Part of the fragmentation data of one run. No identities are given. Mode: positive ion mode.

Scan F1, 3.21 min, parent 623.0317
287.943=5
289.945=6
290.930=5
291.937=6
311.954=4
331.955=12
333.949=4
349.960=3
351.960=11
353.952=6
373.960=5
391.973=4
393.971=27
394.971=4
395.970=5
413.978=13
415.973=18
455.987=20
457.983=5
475.993=21
477.991=39
478.987=7
494.009=3
540.005=100
541.008=13
558.019=31
559.026=4
623.033=94

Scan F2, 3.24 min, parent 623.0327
204.976=4
269.936=6
287.945=5
289.946=9
290.925=6
291.941=6
331.952=12
333.947=5
351.958=9
352.946=5
353.950=7
373.966=5
393.969=22
395.967=5
411.985=4
413.976=19
415.973=16
416.958=4
455.988=24
457.979=9
475.996=24
477.991=42
478.991=5
540.006=97
541.006=12
558.017=41
559.019=6
623.032=100

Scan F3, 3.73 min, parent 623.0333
204.973=5
245.936=4
269.939=4
287.949=5
289.944=9
290.927=4
291.940=6
331.956=14
349.960=4
351.963=10
353.954=4
371.967=4
373.968=5
391.974=4
393.969=21
395.966=5
411.984=4
413.979=15
415.973=15
455.985=20
457.981=5
475.996=24
477.989=43
478.985=5
540.005=100
541.008=10
558.018=35
623.031=82

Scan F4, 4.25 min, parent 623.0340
125.995=5
245.940=5
269.936=7
287.947=7
289.942=8
290.931=7
309.950=5
331.954=14
333.950=7
349.960=6
351.958=10
353.958=6
373.968=5
391.974=5
393.973=27
395.968=6
413.976=13
415.974=17
455.983=24
457.981=7
475.994=23
477.989=43
478.985=5
540.008=100
541.008=14
558.015=35
559.017=5
623.034=97

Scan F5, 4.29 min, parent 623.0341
269.937=6
289.942=8
290.927=5
291.936=5
311.949=4
329.961=4
331.955=13
333.945=4
351.959=11
352.948=4
353.959=5
373.964=4
393.969=20
394.974=4
395.963=4
411.979=4
413.979=13
415.975=13
455.988=21
457.984=7
475.994=21
477.989=42
478.983=5
540.007=100
541.007=9
556.265=5
558.021=34
623.032=99

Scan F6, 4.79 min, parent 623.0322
125.990=4
248.983=4
269.936=6
287.949=6
289.943=11
290.925=6
291.936=4
309.951=7
329.957=6
331.952=12
351.959=9
353.949=6
393.970=28
395.966=5
413.978=18
415.971=15
416.958=4
455.986=24
457.988=8
475.992=23
476.996=4
477.989=45
478.978=7
540.005=100
541.006=9
558.014=38
559.026=5
623.034=95

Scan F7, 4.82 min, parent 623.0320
125.992=5
245.936=5
287.945=6
289.942=7
290.923=4
291.938=6
329.959=4
331.949=14
351.962=10
352.951=4
353.958=4
373.960=6
391.972=4
393.970=25
413.978=16
415.973=17
416.964=5
455.987=20
457.984=6
475.996=19
477.991=42
478.989=6
540.006=100
541.014=14
558.017=39
559.030=4
602.037=4
623.031=94

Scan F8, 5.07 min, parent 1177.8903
339.268=4
357.277=100
358.281=28
359.284=3
375.288=31
376.291=8
749.570=7
750.575=4
767.581=4
768.586=2
785.592=5
786.095=2
786.597=3

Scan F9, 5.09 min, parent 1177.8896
339.269=4
357.277=100
358.281=26
359.282=3
375.288=23
376.291=6
749.572=3

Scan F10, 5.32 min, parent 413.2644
127.080=3
133.103=5
135.116=3
147.118=3
163.122=3
163.151=3
175.153=4
186.140=3
195.132=4
199.156=3
201.173=3
209.144=3
211.152=3
223.144=3
243.170=3
247.171=3
253.191=3
319.245=3
337.256=3
338.225=4
338.263=4
355.261=7
356.254=6
362.097=3
411.217=10
413.262=100

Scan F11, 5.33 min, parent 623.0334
125.992=5
204.975=4
208.965=4
269.937=4
287.956=5
289.939=6
290.926=5
291.942=4
329.953=6
331.953=15
333.950=5
351.960=9
352.954=4
353.959=6
373.966=5
391.976=5
393.969=26
395.969=6
413.977=15
415.974=15
455.986=19
457.982=7
475.995=26
477.988=41
540.006=100
541.013=13
558.012=31
623.031=87

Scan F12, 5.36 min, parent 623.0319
125.992=5
269.938=5
287.948=5
289.944=8
290.931=5
291.944=6
311.946=4
329.961=5
331.954=12
333.948=7
351.957=12
353.955=7
373.961=6
393.972=29
395.966=5
413.976=15
415.973=13
416.960=5
455.984=24
457.983=5
475.994=26
477.919=5
477.990=36
478.977=5
540.007=100
541.009=15
558.020=33
623.031=81

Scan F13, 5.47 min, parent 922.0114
135.005=5
140.905=3
314.990=3
426.824=3
505.796=3
610.187=3
751.227=3
790.006=3
922.016=100

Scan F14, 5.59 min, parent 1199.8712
357.276=4
413.262=2
415.282=100
416.286=29
417.290=6
433.292=25
434.297=7
807.583=3

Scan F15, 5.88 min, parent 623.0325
269.937=7
287.949=5
289.943=9
290.927=6
291.936=5
309.951=5
331.954=18
333.947=5
351.959=13
353.957=9
371.969=5
373.966=8
393.972=29
395.969=6
411.982=6
413.974=16
415.968=15
416.966=5
455.990=19
457.982=8
475.991=29
476.996=5
477.992=48
478.986=5
540.005=100
541.009=11
558.017=37
623.033=99

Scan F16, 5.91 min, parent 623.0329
245.941=6
269.932=4
287.943=6
289.947=8
292.920=4
309.950=5
311.942=6
331.954=13
333.955=4
351.962=15
353.963=6
373.961=7
393.973=22
395.970=5
413.976=16
415.974=14
455.989=18
457.974=7
475.913=4
475.995=22
477.988=41
478.981=5
493.987=3
540.004=100
541.006=11
558.020=36
559.023=4
623.031=76

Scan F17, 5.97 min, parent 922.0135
121.104=4
128.075=3
135.002=5
184.073=8
320.932=4
671.821=4
789.976=5
922.005=100

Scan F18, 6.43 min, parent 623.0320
125.993=5
204.978=5
247.936=5
274.932=5
290.930=6
291.944=5
309.952=5
329.959=6
331.959=14
333.948=8
349.965=5
351.963=9
352.937=5
373.964=8
393.969=21
411.988=5
413.972=17
415.973=18
416.960=6
455.984=19
457.977=8
475.990=21
477.990=34
478.996=5
540.008=100
541.010=10
558.012=30
623.031=85

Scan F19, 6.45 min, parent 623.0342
125.992=6
245.934=4
269.936=4
287.943=6
289.944=12
290.929=5
309.952=4
311.947=4
331.952=9
333.947=5
351.958=10
352.941=4
353.958=5
373.967=4
393.970=20
413.976=16
415.970=14
455.987=21
457.978=7
475.993=21
477.987=34
478.976=5
494.006=4
540.006=100
541.013=10
558.016=35
559.020=5
623.030=76

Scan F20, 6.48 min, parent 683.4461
135.001=6
260.943=4
295.147=5
622.032=15
671.891=6
683.439=100

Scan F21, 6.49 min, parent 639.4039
184.064=5
184.973=5
185.068=6
331.195=5
382.892=6
407.370=5
639.397=100

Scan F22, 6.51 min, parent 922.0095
135.002=6
184.072=5
195.108=5
226.958=7
246.084=5
270.970=5
284.130=5
301.137=40
302.148=8
694.773=5
922.021=100

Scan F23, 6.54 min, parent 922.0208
135.004=16
184.080=8
251.118=5
301.138=40
337.279=6
625.324=5
666.475=5
668.670=6
922.022=100

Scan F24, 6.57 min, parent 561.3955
146.996=2
231.179=2
561.395=100

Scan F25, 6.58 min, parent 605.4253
135.004=8
159.116=7
202.995=5
242.086=5
301.153=6
327.078=5
359.003=5
605.427=100

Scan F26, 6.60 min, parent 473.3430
175.034=2
180.939=2
473.345=100

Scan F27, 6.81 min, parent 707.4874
184.046=12
184.073=67
185.073=7
186.077=6
338.894=3
421.227=5
643.887=3
644.006=3
707.494=100

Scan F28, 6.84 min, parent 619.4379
245.934=3
267.945=2
269.941=3
287.951=3
288.937=2
289.941=2
291.932=3
309.938=2
311.942=3
329.921=2
331.953=5
351.960=4
352.951=3
353.954=5
373.962=3
393.971=12
413.977=6
414.954=3
415.971=7
455.984=10
457.982=5
475.997=12
477.993=17
539.894=3
540.004=51
541.013=5
558.017=17
619.438=100

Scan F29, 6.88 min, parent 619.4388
184.078=5
287.946=9
289.941=6
291.941=9
311.939=4
329.958=6
331.955=14
332.933=4
351.962=7
353.954=9
391.969=8
393.932=9
393.970=27
395.962=5
413.960=13
414.959=5
415.964=12
455.937=5
455.982=19
457.973=5
475.986=24
477.986=40
478.979=5
539.836=4
540.005=100
541.008=8
558.013=34
619.439=99

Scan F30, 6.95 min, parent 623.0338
204.974=6
269.935=6
289.943=6
290.925=6
292.921=4
331.959=14
333.953=5
351.961=7
373.961=6
391.974=4
393.967=20
395.964=5
413.975=17
415.975=18
455.985=22
457.985=11
475.996=21
477.915=5
477.988=43
478.961=4
478.995=6
539.924=9
540.008=100
541.009=12
557.924=5
558.017=27
559.033=6
623.029=92

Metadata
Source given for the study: animalia
Instrument: maXis
Preparation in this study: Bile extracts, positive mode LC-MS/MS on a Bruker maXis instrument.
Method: positive mode LC-MS/MS, maXis
Material: bile
Dataset: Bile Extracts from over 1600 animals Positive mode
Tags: Bile Acids, Animals, Bile Salts
Accession: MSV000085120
